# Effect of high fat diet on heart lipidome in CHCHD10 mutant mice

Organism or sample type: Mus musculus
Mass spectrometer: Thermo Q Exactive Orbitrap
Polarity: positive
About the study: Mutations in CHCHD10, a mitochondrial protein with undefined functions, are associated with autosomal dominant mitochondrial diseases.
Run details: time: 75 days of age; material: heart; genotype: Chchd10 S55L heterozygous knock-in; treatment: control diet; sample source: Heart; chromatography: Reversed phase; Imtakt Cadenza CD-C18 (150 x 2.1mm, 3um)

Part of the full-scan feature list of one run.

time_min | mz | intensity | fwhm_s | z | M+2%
11.21 | 580.4337 | 6.0e5 | 11 | 1 | 7
11.25 | 473.3179 | 1.4e6 | 10 | 1 | 6
11.25 | 574.4383 | 3.8e5 | 11 | 1 | 10
11.25 | 560.4228 | 2.1e5 | 10 | 1 | 9
11.35 | 583.4143 | 2.1e5 | 10 | 1 | 10
11.37 | 411.3441 | 2.6e5 | 11 | 1 | -
11.41 | 836.5429 | 5.0e5 | 14 | 1 | 18
11.41 | 841.4982 | 3.3e5 | 14 | 1 | 15
11.45 | 925.5193 | 2.3e6 | 12 | 1 | 16
11.45 | 947.5011 | 1.1e6 | 12 | 1 | 16
11.45 | 942.5461 | 5.5e5 | 12 | 1 | 17
11.45 | 969.4831 | 4.7e5 | 12 | 1 | 17
11.45 | 599.5030 | 3.9e5 | 12 | 1 | 9
11.45 | 991.4651 | 2.2e5 | 12 | 1 | -
11.79 | 767.4827 | 3.8e5 | 12 | 1 | 13
11.79 | 762.5277 | 3.4e5 | 14 | 1 | 13
11.79 | 745.5008 | 2.0e5 | 12 | 1 | 11
11.81 | 311.2577 | 2.0e5 | 14 | 1 | -
11.91 | 370.4040 | 3.2e6 | 17 | 1 | 3
11.91 | 812.5430 | 3.4e5 | 10 | 1 | 15
11.91 | 929.5508 | 3.3e5 | 17 | 1 | 13
11.91 | 817.4981 | 2.3e5 | 12 | 1 | -
11.91 | 886.5583 | 2.3e5 | 11 | 1 | 17
11.93 | 856.5113 | 1.2e6 | 12 | 1 | 17
11.93 | 878.4932 | 3.6e5 | 11 | 1 | 16
11.97 | 606.4757 | 3.7e5 | 11 | 1 | 8
11.97 | 951.5337 | 3.7e5 | 14 | 1 | 17
12.14 | 776.2315 | 3.8e5 | 15 | 1 | 59
12.14 | 852.5530 | 2.3e5 | 16 | 1 | 18
12.20 | 702.5061 | 2.3e5 | 12 | 1 | 13
12.20 | 300.2715 | 2.2e5 | 11 | 1 | -
12.26 | 788.5423 | 3.0e6 | 12 | 1 | 12
12.26 | 337.2731 | 2.6e6 | 12 | 1 | 3
12.26 | 793.4976 | 2.5e6 | 12 | 1 | 12
12.26 | 815.4795 | 1.1e6 | 11 | 1 | 15
12.26 | 900.4563 | 2.1e5 | 13 | 1 | 14
12.26 | 711.3437 | 2.0e5 | 13 | 1 | -
12.28 | 771.5158 | 1.5e6 | 12 | 1 | 13
12.28 | 809.4663 | 3.7e5 | 12 | 1 | 16
12.28 | 753.5046 | 3.4e5 | 11 | 1 | 15
